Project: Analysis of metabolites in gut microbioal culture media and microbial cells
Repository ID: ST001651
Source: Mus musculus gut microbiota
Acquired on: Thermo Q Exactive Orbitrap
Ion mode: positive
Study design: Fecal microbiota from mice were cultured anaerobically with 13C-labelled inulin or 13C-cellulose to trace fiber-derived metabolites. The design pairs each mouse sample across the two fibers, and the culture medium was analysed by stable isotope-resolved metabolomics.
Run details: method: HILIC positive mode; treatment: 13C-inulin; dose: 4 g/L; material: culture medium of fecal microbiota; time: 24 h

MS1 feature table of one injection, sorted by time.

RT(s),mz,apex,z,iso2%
665,538.2439,3.2e6,1,14
665,134.1271,3.0e6,-,-
665,202.1309,2.8e6,2,-
665,244.1287,2.1e6,1,-
665,218.1244,1.4e6,1,-
665,219.1335,1.2e6,-,-
665,403.2542,1.2e6,1,-
665,465.1274,9.1e5,-,-
667,495.1379,2.2e6,1,-
667,536.2373,8.9e5,1,-
668,331.1604,1.5e6,1,-
668,147.1462,1.2e6,-,-
668,369.0235,1.1e6,-,-
669,361.9846,8.1e6,1,20
669,518.2081,2.6e6,1,-
669,102.1280,2.4e6,-,-
669,449.1327,2.2e6,1,-
669,329.1559,1.6e6,1,-
669,394.1057,9.8e5,-,-
671,349.1709,1.4e6,1,-
672,100.0760,2.7e6,-,-
672,233.1878,1.9e6,1,-
672,539.2299,1.9e6,1,-
674,133.1245,7.5e6,-,-
674,102.1280,2.5e6,-,-
674,541.2375,1.7e6,1,-
674,113.1075,1.4e6,-,-
674,231.1811,1.0e6,1,-
674,116.0982,9.7e5,-,-
675,286.1503,3.3e6,1,-
675,290.1452,1.4e6,1,-
677,373.1821,8.0e6,1,2
678,89.0424,3.7e6,-,-
678,359.1663,1.9e6,1,-
678,291.0639,8.4e5,-,-
679,319.1605,5.4e6,-,-
679,161.0377,1.5e6,-,-
681,118.0864,4.0e6,-,-
681,382.0186,2.6e6,1,14
681,348.1393,1.7e6,1,-
684,408.1061,5.9e6,1,4
684,462.1818,1.9e6,1,-
684,301.1500,1.1e6,1,-
685,219.1336,3.3e6,1,-
685,270.1919,1.2e6,-,-
685,299.0359,1.1e6,-,-
687,272.1347,3.3e6,1,-
687,149.1468,2.5e6,-,-
687,333.1761,9.4e5,-,-
688,398.0136,2.0e6,1,-
689,72.0815,2.7e6,-,-
689,505.2125,1.6e6,1,-
689,370.0729,9.0e5,-,-
691,153.1021,1.7e6,-,-
691,180.0145,1.6e6,-,-
692,340.1068,2.2e6,-,-
692,338.1004,2.2e6,-,-
692,337.0966,1.8e6,-,-
692,341.1102,1.7e6,1,-
692,339.1035,1.6e6,-,-
692,114.0552,1.1e6,1,-
692,335.0900,8.8e5,1,-
692,457.2143,8.5e5,-,-
694,277.1501,2.7e6,1,-
694,369.1509,1.1e6,1,-
695,263.0150,3.0e6,1,12
695,341.0465,2.6e6,-,-
695,309.0203,1.9e6,1,-
695,342.0499,1.3e6,-,-
695,260.9993,1.3e6,-,-
695,309.1650,1.0e6,-,-
695,132.0115,1.0e6,1,-
695,227.1519,9.0e5,-,-
695,345.0488,8.6e5,-,-
695,363.1865,8.1e5,-,-
697,361.9847,7.6e6,1,15
697,345.0236,6.5e6,1,15
697,209.1282,2.7e6,1,-
697,242.1607,9.6e5,-,-
698,331.1605,2.0e6,1,-
699,100.0760,2.0e6,-,-
701,147.1127,4.8e6,1,-
701,118.0863,3.8e6,-,-
701,102.1281,2.5e6,-,-
701,606.2600,1.3e6,1,-
701,130.0863,9.2e5,-,-
702,179.0475,1.0e6,-,-
702,546.2213,1.0e6,1,-
704,109.1240,2.8e6,-,-
705,329.1560,2.1e6,1,-
705,408.1062,1.3e6,1,-
705,532.2059,1.0e6,1,-
707,104.1073,4.3e6,1,-
707,311.0359,1.3e6,1,-
707,308.6555,1.1e6,2,-
708,100.0760,2.0e6,-,-
708,138.0912,1.9e6,-,-
708,547.2456,9.4e5,1,-
709,233.1240,3.0e6,1,-
709,487.2135,2.0e6,1,-
709,241.1507,1.4e6,-,-
709,274.1266,9.0e5,2,-
709,200.1029,8.8e5,2,-
711,519.2035,4.9e6,1,5
711,348.2079,4.0e6,-,-
711,347.1955,1.4e6,-,-
712,161.1283,2.9e6,1,-
714,284.0252,1.3e6,1,8
714,273.0477,8.1e5,-,-
715,213.1364,1.1e6,-,-
715,261.1553,9.5e5,1,-
715,401.1771,8.9e5,1,-
717,72.0815,2.4e6,-,-
717,350.1186,1.3e6,1,-
717,423.2260,1.3e6,1,-
717,343.1129,8.7e5,1,-
718,102.1280,3.3e6,1,-
718,329.0457,1.5e6,1,9
718,328.0423,1.4e6,-,-
719,138.0912,3.4e6,1,-
719,359.1664,2.0e6,1,-
719,139.1228,1.5e6,1,-
721,238.0375,2.1e6,1,6
721,321.2052,1.4e6,-,-
721,423.2028,1.1e6,2,-
721,90.0918,9.6e5,-,-
722,76.0763,5.8e6,-,-
722,706.2329,1.0e6,1,-
725,118.1047,8.4e5,-,-
727,136.1344,2.7e6,-,-
727,176.0009,1.4e6,-,-
727,378.0955,9.6e5,-,-
727,549.1849,8.8e5,1,-
728,307.0586,8.0e6,1,5
728,72.0815,4.4e6,-,-
728,407.1397,2.4e6,1,-
728,78.0830,1.6e6,-,-
728,133.1189,1.6e6,-,-
728,194.0843,1.5e6,-,-
728,419.1873,1.2e6,1,-
728,364.0001,1.1e6,-,-
729,349.0690,7.2e6,1,5
729,206.0573,1.2e6,-,-
729,494.1716,9.9e5,1,-
729,277.1023,9.7e5,-,-
729,250.0469,9.6e5,-,-
729,222.0063,8.1e5,-,-
731,72.0814,3.9e6,-,-
731,277.0143,8.3e5,-,-
732,115.0950,7.8e6,-,-
734,133.1190,3.9e6,-,-
734,133.0278,3.1e6,-,-
734,133.0843,1.3e6,-,-
734,74.0518,8.4e5,-,-
735,241.0305,6.5e6,1,-
737,272.0160,8.1e6,-,-
737,273.0194,8.0e6,1,9
737,133.0827,1.6e6,-,-
738,385.0181,5.7e6,1,13
738,79.0863,1.4e6,-,-
738,76.0948,9.3e5,-,-
739,133.1192,5.7e6,-,-
739,133.1169,1.5e6,-,-
739,157.1332,1.0e6,-,-
741,78.0830,2.2e6,-,-
741,374.1183,1.3e6,-,-
745,117.0952,9.3e5,-,-
747,131.0775,9.8e5,-,-
748,131.1210,5.1e6,-,-
748,131.1241,2.8e6,-,-
748,159.1399,1.5e6,-,-
748,76.0948,1.2e6,-,-
748,382.1371,8.3e5,-,-
749,131.1589,9.1e5,-,-
751,131.0785,1.0e6,-,-
752,131.1230,2.6e6,-,-
752,74.0518,1.7e6,-,-
752,133.1327,1.5e6,-,-
752,578.1744,9.8e5,-,-
752,183.1125,9.6e5,-,-
752,116.0924,8.8e5,-,-
754,133.1197,8.0e6,-,-
754,134.1215,7.2e6,1,-
754,100.0760,6.8e6,-,-
754,102.0827,5.3e6,-,-
754,135.1288,1.9e6,-,-
754,295.0586,1.8e6,-,-
755,133.0822,2.0e6,-,-
755,131.1574,1.1e6,-,-
755,349.0688,9.7e5,-,-
755,116.1311,8.1e5,-,-
757,133.1312,2.8e6,-,-
758,116.1026,1.1e6,-,-
758,101.0793,9.2e5,-,-
762,102.1280,3.3e6,-,-
762,134.1176,1.3e6,-,-
762,653.2700,9.9e5,1,-
764,521.1535,5.6e6,1,-
764,543.1355,9.8e5,1,-
765,307.0586,1.4e6,1,-
766,144.0805,2.1e6,-,-
768,334.9969,9.5e5,-,-
769,146.0269,1.3e6,-,-
769,624.1802,9.1e5,1,-
771,241.0306,7.3e6,1,11
771,147.1399,1.1e6,-,-
772,250.0469,9.6e5,-,-
774,129.1023,3.0e6,1,6
774,122.0965,1.1e6,1,-
774,349.2112,1.0e6,-,-
775,566.2111,3.3e6,1,6
775,347.1487,2.0e6,-,-
775,849.3443,2.0e6,1,12
782,129.1023,2.7e6,-,-
782,72.0815,2.0e6,-,-
787,132.1019,2.9e6,-,-
788,392.1290,2.5e6,1,3
788,537.1485,1.1e6,1,-
791,215.0925,2.8e6,1,-
792,145.0840,1.2e6,-,-
797,161.1072,1.8e6,-,-
798,337.1056,1.0e6,1,-
799,72.0815,2.1e6,-,-
802,100.1124,1.8e6,1,-
802,175.1464,9.3e5,-,-
805,99.0921,1.1e6,-,-
809,86.0970,6.7e6,-,-
811,479.1610,3.4e6,1,5
811,309.0203,2.3e6,1,9
811,250.0376,9.4e5,1,-
812,99.0921,1.7e6,-,-
812,468.1200,1.1e6,1,-
812,493.1766,9.8e5,1,-
814,255.1639,1.6e6,-,-
815,102.1281,4.3e6,-,-
815,450.1167,3.6e6,1,3
815,175.1438,3.2e6,-,-
817,132.1019,3.2e6,-,-
817,118.0864,2.7e6,-,-
817,392.1291,1.2e6,1,-
818,213.1230,2.3e6,-,-
822,175.1439,4.5e6,1,-
822,132.1212,2.2e6,-,-
822,566.1927,1.8e6,1,7
822,100.1124,1.1e6,-,-
822,135.1312,9.4e5,-,-
828,72.0815,4.6e6,-,-
830,132.1019,2.6e6,-,-
830,114.0915,2.4e6,-,-
831,132.1212,2.0e6,-,-
831,95.0811,1.6e6,-,-
831,183.1126,1.6e6,1,-
831,327.9970,1.5e6,1,16
831,75.1004,1.2e6,-,-
831,121.1158,8.2e5,1,-
834,118.0864,2.6e6,-,-
834,137.1379,2.2e6,-,-
834,147.1401,8.5e5,-,-
834,76.0763,8.3e5,-,-
835,411.2263,1.0e6,-,-
841,347.1488,1.3e6,1,-
842,76.0948,3.9e6,-,-
842,132.1019,2.7e6,-,-
842,186.1235,9.1e5,1,-
845,75.0915,2.3e6,-,-
848,74.0883,2.0e6,-,-
848,208.1645,1.3e6,1,12
848,212.1778,8.4e5,-,-
850,76.0948,4.9e6,-,-
850,129.1022,1.3e6,-,-
854,147.1126,7.6e6,1,5
854,130.0862,3.9e6,1,2
854,75.0915,2.4e6,-,-
854,73.0848,1.4e6,-,-
857,118.0864,2.6e6,-,-
857,128.0706,9.3e5,1,-
858,146.1650,9.8e5,-,-
863,238.1181,1.5e6,1,-
875,205.0673,3.7e6,1,8
875,401.1182,1.6e6,1,-
877,149.0048,3.5e6,-,-
877,132.1019,2.8e6,-,-
877,118.0864,2.5e6,-,-
877,261.1296,1.6e6,-,-
877,215.6545,1.5e6,-,-
878,265.0306,2.5e6,1,9
878,279.9754,1.3e6,-,-
880,116.0707,3.1e6,-,-
880,122.0271,1.1e6,-,-
883,379.0798,1.6e6,1,-
884,115.0868,4.9e6,-,-
884,62.0609,2.6e6,-,-
884,90.0918,2.1e6,-,-
884,70.0659,1.7e6,-,-
884,114.0551,9.6e5,-,-
885,132.1019,2.4e6,-,-
887,189.1595,2.5e6,1,-
887,249.1573,1.0e6,2,-
890,62.0609,1.6e6,-,-
890,379.1306,1.5e6,1,10
891,120.1035,2.5e6,-,-
891,265.1864,1.6e6,1,-
893,70.0659,7.1e6,1,2
893,146.1650,5.1e6,1,-
893,151.1818,9.7e5,-,-
893,130.0499,9.3e5,-,-
894,72.0815,2.9e6,-,-
894,136.1071,2.4e6,-,-
894,344.1842,2.4e6,1,4
894,119.0807,2.3e6,-,-
894,148.1717,2.1e6,-,-
894,100.0760,2.1e6,-,-
894,137.1105,2.0e6,-,-
894,120.0841,1.8e6,-,-
894,122.0965,1.0e6,-,-
894,417.2117,9.1e5,1,10
894,159.1126,8.8e5,-,-
894,416.2082,8.3e5,-,-
896,114.0552,6.2e6,1,4
896,90.0918,2.2e6,1,8
896,155.0789,2.0e6,-,-
897,85.0766,2.1e6,1,-
900,102.1281,5.7e6,-,-
900,113.1075,2.7e6,-,-
900,139.1228,2.0e6,-,-
900,88.0762,8.9e5,-,-
903,118.0864,2.3e6,-,-
903,133.1245,1.3e6,-,-
903,441.2369,9.7e5,1,-
904,139.1229,1.3e6,-,-
907,117.0741,1.2e6,-,-
908,118.0864,2.0e6,-,-
910,167.0813,1.1e6,-,-
911,133.5842,4.6e6,-,-
911,125.0710,9.4e5,-,-
914,180.1332,8.8e5,-,-
917,397.2106,1.2e6,1,5
917,89.1078,9.1e5,-,-
918,246.1808,2.4e6,1,-
918,169.0970,2.1e6,1,-
918,75.1005,1.4e6,-,-
921,118.0864,2.2e6,-,-
921,100.0761,2.1e6,-,-
923,132.1019,2.5e6,-,-
931,132.1018,2.3e6,-,-
931,207.1126,1.5e6,1,-
931,331.2007,1.1e6,-,-
933,112.0871,9.6e5,-,-
936,161.1283,8.2e5,-,-
937,118.0864,2.2e6,-,-
937,100.0760,2.1e6,-,-
937,196.1578,1.9e6,-,-
938,189.1344,4.8e6,1,-
938,188.1391,1.1e6,1,27
944,102.1281,4.5e6,-,-
944,132.1019,2.4e6,-,-
944,113.1075,1.8e6,-,-
944,112.0871,1.4e6,-,-
946,148.1717,1.8e6,-,-
947,265.1265,2.1e6,1,-
947,485.2820,1.7e6,1,-
947,122.0965,9.1e5,-,-
949,454.2319,9.0e5,1,-
951,118.0864,2.2e6,-,-
951,175.1439,1.4e6,1,10
951,427.2212,1.2e6,-,-
951,238.1158,1.1e6,-,-
953,132.1019,2.4e6,-,-
957,199.1075,2.9e6,1,2
957,118.0864,2.3e6,-,-
960,85.0766,8.4e5,-,-
961,122.0965,1.0e6,-,-
966,125.0710,1.4e6,-,-
966,112.0872,1.2e6,-,-
971,125.0710,1.9e6,-,-
971,134.0858,1.3e6,-,-
974,84.0813,6.3e6,-,-
974,146.1650,4.1e6,-,-
974,125.0710,2.1e6,-,-
974,249.1342,1.1e6,1,-
976,123.0554,2.9e6,-,-
976,72.0815,2.9e6,-,-
976,100.0761,2.2e6,-,-
976,531.3139,1.4e6,1,6
976,288.1425,1.4e6,1,-
976,102.0917,1.1e6,1,-
976,267.1577,8.7e5,-,-
977,132.1019,2.5e6,-,-
977,148.1160,2.1e6,1,17
977,169.0943,1.7e6,-,-
977,129.1022,1.2e6,-,-
977,89.1078,9.3e5,-,-
979,151.1261,1.4e6,-,-
979,152.1295,1.3e6,-,-
981,84.0813,8.0e6,1,1
981,102.1281,3.8e6,-,-
981,102.0917,1.3e6,1,-
981,358.1998,9.0e5,1,-
986,137.1298,5.8e6,-,-
986,123.0554,4.7e6,-,-
